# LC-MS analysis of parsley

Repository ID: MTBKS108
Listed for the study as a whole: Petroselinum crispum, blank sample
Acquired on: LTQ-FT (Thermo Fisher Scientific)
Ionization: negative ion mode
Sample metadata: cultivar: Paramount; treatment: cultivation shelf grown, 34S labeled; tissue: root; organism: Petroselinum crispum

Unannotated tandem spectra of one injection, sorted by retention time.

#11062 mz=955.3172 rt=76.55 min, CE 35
```text
937.4672;38
835.3044;510
817.3130;153
816.3487;129
815.4193;26
803.2606;999
773.2114;241
683.1166;162
679.3796;51
653.1630;45
643.0424;34
565.9597;25
545.2134;57
491.2761;290
463.1770;234
461.3140;19
371.0925;18
327.1453;22
```

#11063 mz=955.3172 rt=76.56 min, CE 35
```text
836.2953;526
835.2849;190
818.0635;63
804.3171;999
803.2668;372
774.2974;126
773.1496;107
684.3602;144
683.1722;47
682.4001;32
679.2079;39
665.4903;46
492.2365;136
491.2941;198
464.0863;121
463.2557;236
462.5542;39
299.1689;24
```

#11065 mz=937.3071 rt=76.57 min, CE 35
```text
817.1337;757
799.4341;350
798.5190;75
773.4020;726
772.7737;74
771.3200;95
745.2990;157
679.2549;302
653.2665;116
647.1965;96
639.2274;74
635.1965;159
625.2582;999
623.3792;73
611.3651;86
609.4599;154
461.3751;111
351.3188;75
```

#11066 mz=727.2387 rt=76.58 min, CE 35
```text
709.4208;300
704.3457;116
683.3320;213
590.2631;102
551.2617;971
537.4318;147
533.5062;106
519.3101;206
501.1395;999
489.2192;191
447.8254;129
411.2576;106
395.1530;153
368.1961;234
367.0281;144
353.2083;147
341.0953;163
311.1591;120
```

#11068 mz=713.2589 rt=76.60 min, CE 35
```text
698.3542;96
695.5342;18
561.2491;17
551.2792;26
538.1977;31
537.3705;999
523.3236;69
519.2799;259
506.2936;16
505.3278;922
490.2238;21
383.2802;69
369.2264;207
343.2245;40
311.2266;49
297.1570;22
296.1571;16
207.1319;31
```

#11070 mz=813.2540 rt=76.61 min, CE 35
```text
769.2635;32
767.2798;22
675.3680;999
```

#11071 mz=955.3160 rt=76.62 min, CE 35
```text
938.3255;67
836.2618;676
835.2460;543
818.2491;122
804.3874;999
803.3281;446
774.2910;201
773.1192;148
684.2650;177
683.1646;149
653.8608;62
569.4470;51
546.1949;72
492.3168;270
491.2431;350
464.2660;193
463.2498;270
462.3273;108
```

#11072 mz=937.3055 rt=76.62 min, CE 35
```text
817.2034;580
799.4246;484
798.4328;147
797.2950;103
773.2809;999
771.2276;132
745.3441;187
679.3456;336
678.4109;196
653.0612;95
647.4545;95
639.2565;125
635.2651;137
625.3917;831
609.2311;137
581.3394;98
489.1569;100
461.2458;152
```

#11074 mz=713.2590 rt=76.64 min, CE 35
```text
698.2296;119
668.5720;17
561.4959;19
551.4196;37
538.4854;25
537.3936;999
523.3726;103
519.2592;191
506.1246;26
505.2901;944
490.0981;36
383.3470;30
369.2779;209
367.3129;14
329.3753;16
311.2757;44
297.2405;19
207.1531;22
```

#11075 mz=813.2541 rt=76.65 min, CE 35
```text
675.3411;999
```

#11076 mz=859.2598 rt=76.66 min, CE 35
```text
818.0596;264
813.1210;219
798.6654;235
775.6887;647
774.5267;245
737.2038;438
727.3120;999
713.6041;683
677.7254;546
598.1132;396
530.2139;368
516.1382;266
500.0184;241
377.1295;261
363.2919;233
346.1512;469
272.0836;251
254.0980;257
```

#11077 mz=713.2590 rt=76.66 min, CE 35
```text
699.4280;40
698.6945;85
670.5609;42
551.3851;50
538.3895;264
537.3355;869
524.2898;51
523.3320;110
520.4124;65
519.3317;260
506.3633;367
505.2584;999
490.1881;40
383.2283;40
370.3978;92
369.2414;185
367.3402;31
310.9874;62
```

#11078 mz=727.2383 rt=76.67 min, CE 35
```text
709.4084;239
683.2979;179
682.3919;112
551.3445;918
537.2571;161
533.3765;472
519.2969;398
515.2434;164
501.1199;999
455.4408;85
447.9138;116
429.9695;120
395.2291;105
371.2488;250
353.1726;236
341.0478;133
299.0938;72
294.9242;112
```

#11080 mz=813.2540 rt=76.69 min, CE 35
```text
767.1943;11
675.2692;999
```

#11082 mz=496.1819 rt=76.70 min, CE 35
```text
480.9798;68
479.2037;64
477.2671;94
460.2110;84
459.3148;114
458.2457;70
452.9978;160
451.1426;132
433.3194;72
417.3135;61
389.0139;94
373.2159;91
343.1165;51
329.3102;189
314.2458;63
313.2883;48
288.3189;48
175.0203;999
```

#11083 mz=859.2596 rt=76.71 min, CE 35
```text
843.3314;455
841.1415;697
829.5917;735
815.6568;637
812.9683;893
799.4039;441
796.2358;589
795.0641;428
761.4879;412
760.7460;353
727.5294;397
712.4334;999
633.0110;410
611.6476;356
596.2480;348
591.6075;373
585.5571;322
525.4294;361
```

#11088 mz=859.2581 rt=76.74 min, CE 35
```text
840.8622;748
827.4316;840
826.2676;482
814.9044;598
813.9117;317
762.4983;509
731.3782;473
719.9720;388
714.6511;317
695.3520;477
690.1650;999
686.0266;355
663.3633;871
551.1304;317
542.1893;280
514.3604;344
510.9367;337
269.0252;267
```

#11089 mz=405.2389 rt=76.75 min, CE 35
```text
387.3510;999
373.2787;98
360.3683;39
359.2762;123
355.2641;343
345.3599;45
341.4153;31
330.3088;19
328.1008;51
312.3214;101
165.0277;14
```

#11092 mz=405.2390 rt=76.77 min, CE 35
```text
387.2831;999
373.3885;97
360.2633;31
359.2524;125
355.2655;343
345.4019;25
341.2662;32
330.2350;19
329.3779;20
328.1646;61
312.2150;99
302.3659;12
286.3297;18
165.0818;12
```

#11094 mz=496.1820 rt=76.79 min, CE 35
```text
478.5194;129
477.1787;74
467.3991;65
458.3721;53
451.5452;168
450.3003;160
449.2212;102
445.2743;95
433.3873;48
391.4690;49
372.8899;74
339.7183;67
331.1551;52
329.2032;162
301.3213;90
289.2057;80
178.2123;69
175.0170;999
```

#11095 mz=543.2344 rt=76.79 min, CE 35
```text
499.3737;120
455.3203;33
453.5222;33
443.3776;127
439.2938;117
437.3751;89
425.3943;93
413.4283;51
407.4415;38
399.3202;565
381.3622;321
355.3604;999
338.3720;125
334.3315;39
310.3541;77
298.3503;141
272.3305;67
270.2690;461
```

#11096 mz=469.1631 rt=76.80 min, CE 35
```text
454.3023;17
452.4094;21
451.5521;92
450.3419;89
432.9677;72
425.2053;48
424.4983;48
423.1315;24
415.3225;12
401.3094;27
372.8477;26
337.2462;30
329.3143;17
325.2604;13
289.1592;33
235.0049;16
175.0128;999
157.0438;14
```

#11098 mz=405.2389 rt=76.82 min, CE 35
```text
387.3636;999
373.2829;65
360.3802;26
359.4154;66
358.7841;16
355.3857;314
345.3824;23
341.3768;18
330.3267;13
329.3563;15
328.1859;44
312.2501;132
286.3480;12
```

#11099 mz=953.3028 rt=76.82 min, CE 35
```text
908.9692;15
859.4644;11
817.2763;12
815.4277;999
814.8217;92
806.5192;11
801.4857;21
799.3783;23
797.2521;14
771.4030;14
679.2529;25
677.2169;10
```

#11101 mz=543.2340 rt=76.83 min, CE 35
```text
525.3046;37
507.2258;46
499.4109;122
453.5158;39
443.3010;158
439.4272;92
437.4271;138
425.3387;115
409.3120;42
399.2568;520
397.9616;39
381.3803;286
355.2307;999
338.3493;84
337.2956;64
298.2388;124
296.1576;35
270.2317;608
```

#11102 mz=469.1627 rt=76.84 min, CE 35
```text
454.3524;22
452.1525;16
451.4300;52
450.4755;50
433.1494;49
425.2274;29
424.4885;15
423.2915;35
414.8175;16
395.2166;18
383.1723;15
372.9967;30
337.2729;18
329.3463;38
297.3138;14
289.2455;27
208.9660;24
174.9766;999
```

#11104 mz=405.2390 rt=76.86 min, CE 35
```text
388.3000;999
387.2912;329
374.3500;62
373.3042;30
361.3524;34
360.2556;58
356.2817;296
355.3745;107
346.3598;19
345.2703;22
331.3654;22
330.3358;27
328.2490;14
313.2639;93
312.2961;40
311.0051;12
165.0740;20
```

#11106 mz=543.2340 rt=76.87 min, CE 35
```text
525.1827;44
499.2744;44
455.5520;56
443.0420;105
439.2967;119
437.4229;148
425.2795;71
421.4046;40
399.2197;461
381.3663;365
355.2972;999
338.2565;95
310.3015;38
298.2424;205
286.3486;35
272.2814;58
270.1603;453
201.1943;47
```

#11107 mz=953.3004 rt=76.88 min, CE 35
```text
927.8979;14
884.4251;18
833.3366;12
817.1816;27
815.3393;999
799.4075;50
757.3494;11
755.3381;11
679.3184;13
677.1791;10
651.1412;14
641.5799;10
623.2821;17
564.2152;12
503.2850;12
```

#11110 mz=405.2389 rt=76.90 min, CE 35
```text
388.3292;999
387.3349;866
374.3741;76
373.2961;50
361.3119;40
360.2375;52
356.3682;341
355.2626;253
346.1859;24
345.3001;49
331.2394;20
330.3439;30
329.2965;54
328.1662;47
313.3339;118
312.2359;82
311.0621;14
165.0358;17
```
